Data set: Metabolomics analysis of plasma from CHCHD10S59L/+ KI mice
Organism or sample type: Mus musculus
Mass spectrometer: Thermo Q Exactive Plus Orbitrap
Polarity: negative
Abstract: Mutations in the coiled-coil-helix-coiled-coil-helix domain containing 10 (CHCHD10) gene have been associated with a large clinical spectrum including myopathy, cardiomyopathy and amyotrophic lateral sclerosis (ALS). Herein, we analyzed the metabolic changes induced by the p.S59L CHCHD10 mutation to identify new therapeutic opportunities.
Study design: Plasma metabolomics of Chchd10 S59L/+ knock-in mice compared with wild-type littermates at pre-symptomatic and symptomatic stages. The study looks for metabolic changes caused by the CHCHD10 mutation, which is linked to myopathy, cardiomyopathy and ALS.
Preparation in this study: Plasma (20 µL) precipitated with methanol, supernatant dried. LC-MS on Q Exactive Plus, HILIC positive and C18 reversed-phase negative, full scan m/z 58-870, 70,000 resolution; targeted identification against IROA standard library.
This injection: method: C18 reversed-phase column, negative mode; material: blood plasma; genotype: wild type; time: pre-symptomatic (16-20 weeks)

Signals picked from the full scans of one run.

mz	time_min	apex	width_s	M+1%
220.955	9.02	1.4e5	4	-
121.028	9.03	3.9e5	7	-
189.016	9.03	1.6e5	3	-
242.140	9.03	3.3e5	4	-
228.124	9.03	1.2e5	4	-
117.918	9.04	4.4e5	3	-
210.113	9.05	7.9e5	4	13
117.918	9.06	4.5e5	1	-
273.135	9.07	1.1e5	5	-
190.050	9.08	6.0e5	3	14
240.028	9.08	2.9e5	3	-
174.055	9.08	7.6e5	3	-
197.043	9.09	3.1e5	6	-
218.046	9.09	2.5e5	3	14
130.065	9.09	1.3e5	4	-
255.088	9.09	1.4e5	5	-
239.054	9.10	1.7e5	4	-
102.956	9.10	5.2e5	31	-
151.039	9.10	3.3e5	4	9
127.075	9.10	5.1e5	4	-
146.960	9.12	5.0e5	3	-
159.102	9.13	3.6e5	5	-
145.086	9.13	1.1e5	4	-
231.124	9.14	2.0e5	5	-
218.082	9.14	1.8e5	4	-
261.135	9.14	1.9e5	3	16
146.960	9.14	4.5e5	1	-
371.901	9.15	1.5e5	46	-
118.926	9.16	3.2e5	4	-
198.113	9.17	4.4e5	3	13
117.918	9.17	4.6e5	6	-
331.140	9.17	1.2e5	12	-
369.117	9.18	1.9e5	4	-
348.139	9.18	1.7e5	4	22
371.219	9.18	1.7e5	3	19
163.076	9.19	1.6e5	5	-
146.960	9.20	4.5e5	4	-
203.128	9.20	1.2e5	4	-
365.887	9.20	1.1e5	44	-
283.167	9.20	1.1e5	4	-
117.918	9.20	4.6e5	2	-
465.309	9.20	2.1e5	3	33
236.093	9.21	1.9e5	3	-
310.167	9.21	1.1e5	3	-
228.124	9.22	4.5e5	4	15
246.887	9.22	1.6e5	45	-
254.140	9.23	4.3e5	3	16
118.926	9.23	3.2e5	1	-
183.066	9.23	1.7e5	4	-
273.135	9.24	1.4e5	6	-
229.108	9.24	4.7e5	5	16
201.113	9.24	6.1e5	4	-
118.926	9.25	3.7e5	2	-
198.150	9.25	1.4e5	3	-
242.140	9.26	2.7e5	4	17
421.162	9.26	1.8e5	3	-
279.086	9.27	1.8e5	5	-
389.136	9.27	1.1e5	3	32
169.086	9.28	1.8e5	6	-
244.119	9.28	1.3e5	5	-
117.918	9.28	4.4e5	2	-
227.092	9.28	7.6e5	4	14
249.075	9.28	1.1e5	5	-
118.926	9.29	3.8e5	3	-
179.034	9.29	1.4e5	12	-
229.119	9.30	3.9e5	4	14
261.135	9.30	3.7e5	7	13
355.224	9.30	2.4e5	3	24
245.103	9.31	5.0e5	5	11
251.102	9.31	2.7e5	4	-
254.140	9.32	1.9e5	4	-
146.960	9.32	5.2e5	9	-
258.135	9.32	1.6e5	10	-
560.291	9.32	1.5e5	4	39
203.129	9.32	1.3e5	4	-
202.072	9.33	1.1e5	15	-
387.120	9.33	1.1e5	3	-
117.918	9.34	4.6e5	4	-
118.926	9.35	3.4e5	2	-
331.078	9.35	2.2e5	4	14
130.086	9.35	1.8e5	14	-
403.115	9.35	1.2e5	3	-
308.112	9.37	2.5e5	3	16
117.918	9.37	4.8e5	2	-
353.209	9.37	2.8e5	3	27
246.992	9.38	2.2e5	5	-
254.067	9.38	2.2e5	3	-
239.090	9.39	3.1e5	5	-
118.926	9.39	3.4e5	5	-
256.156	9.39	1.3e5	5	-
372.902	9.40	1.1e5	24	-
218.982	9.40	1.3e5	46	-
99.008	9.40	1.1e5	16	-
117.918	9.41	4.8e5	5	-
157.086	9.41	3.4e5	7	-
252.124	9.41	1.2e5	3	-
171.102	9.42	1.9e5	5	-
233.139	9.43	1.2e5	4	-
219.951	9.43	1.7e5	61	-
283.119	9.44	7.4e5	3	16
185.081	9.44	2.6e5	9	12
305.101	9.44	1.4e5	3	-
146.960	9.45	5.0e5	19	-
401.230	9.45	3.6e5	5	26
259.119	9.45	2.6e5	5	-
285.183	9.45	2.4e5	3	-
268.117	9.45	6.3e5	3	10
210.150	9.46	3.9e5	3	13
373.177	9.46	1.7e5	3	-
433.256	9.46	1.2e5	6	-
254.140	9.46	6.4e5	3	-
229.108	9.46	2.6e5	5	-
156.102	9.46	2.1e5	9	-
118.926	9.46	3.4e5	5	-
100.925	9.46	1.8e5	112	-
322.128	9.46	1.5e5	3	-
117.918	9.48	4.8e5	2	-
244.127	9.48	1.7e5	4	-
253.070	9.48	1.1e5	5	-
231.087	9.48	4.8e5	4	-
164.927	9.49	4.6e5	47	-
190.928	9.49	3.1e5	60	-
200.092	9.49	2.9e5	9	13
207.967	9.49	1.1e5	27	-
211.097	9.50	2.8e5	18	14
230.082	9.50	1.1e5	3	-
329.123	9.50	3.7e5	3	14
213.964	9.50	7.5e5	18	-
313.130	9.50	1.3e5	5	22
221.082	9.51	4.5e5	4	14
137.023	9.51	3.2e5	8	10
258.171	9.51	1.7e5	4	-
583.281	9.51	1.3e5	3	-
118.932	9.51	1.3e5	30	-
102.956	9.51	5.5e5	29	-
127.075	9.51	1.2e5	5	-
299.162	9.52	2.9e5	4	-
173.926	9.52	2.2e5	44	-
207.043	9.53	1.5e5	5	-
117.918	9.53	4.8e5	2	-
226.966	9.53	1.5e5	42	-
446.907	9.53	1.5e5	31	-
118.926	9.54	3.3e5	1	-
152.034	9.54	1.2e5	4	-
193.951	9.55	1.5e5	61	-
168.102	9.55	1.5e5	3	-
471.181	9.56	4.6e5	3	32
375.206	9.56	3.5e5	3	20
257.101	9.56	4.5e5	3	-
311.112	9.56	2.6e5	4	14
225.113	9.56	2.4e5	5	15
232.993	9.57	5.5e5	5	-
310.932	9.57	5.3e5	40	-
117.918	9.57	5.1e5	2	-
159.102	9.58	2.9e5	4	11
184.915	9.58	2.3e5	46	-
151.039	9.58	7.8e5	6	9
114.989	9.58	1.1e5	31	-
298.985	9.59	2.0e5	6	-
245.103	9.59	1.8e5	5	19
254.067	9.59	4.6e5	3	14
244.029	9.60	1.1e5	11	-
268.156	9.61	2.9e5	3	21
118.926	9.61	3.5e5	6	-
157.011	9.61	2.5e5	19	-
193.050	9.62	6.9e5	3	13
316.948	9.62	4.7e5	36	-
227.093	9.62	2.0e5	4	-
261.038	9.62	1.9e5	3	-
207.066	9.62	1.2e5	3	-
117.918	9.62	4.9e5	4	-
255.085	9.62	2.1e5	4	-
373.235	9.63	4.8e5	3	19
378.919	9.63	3.7e5	35	-
245.140	9.63	2.6e5	11	16
384.936	9.63	1.8e5	30	-
176.960	9.63	1.2e5	38	-
287.151	9.63	1.1e5	4	-
180.972	9.64	6.6e5	44	6
103.919	9.65	4.1e5	79	-
192.928	9.65	2.3e5	47	-
118.926	9.66	3.7e5	4	-
311.162	9.66	3.0e5	5	-
253.106	9.67	3.1e5	4	-
197.118	9.67	1.6e5	3	-
329.161	9.68	2.8e5	5	-
361.190	9.69	3.2e5	3	-
100.932	9.69	2.6e5	1	-
667.201	9.69	2.3e5	3	-
175.097	9.69	2.2e5	13	-
313.177	9.69	2.2e5	4	-
431.123	9.69	2.1e5	3	-
171.946	9.69	1.9e5	4	-
153.091	9.69	1.7e5	5	-
197.082	9.69	1.6e5	5	-
388.209	9.69	1.5e5	3	-
291.019	9.69	1.4e5	5	-
287.023	9.69	6.5e5	4	12
457.165	9.69	6.2e5	4	33
143.107	9.69	4.6e5	4	-
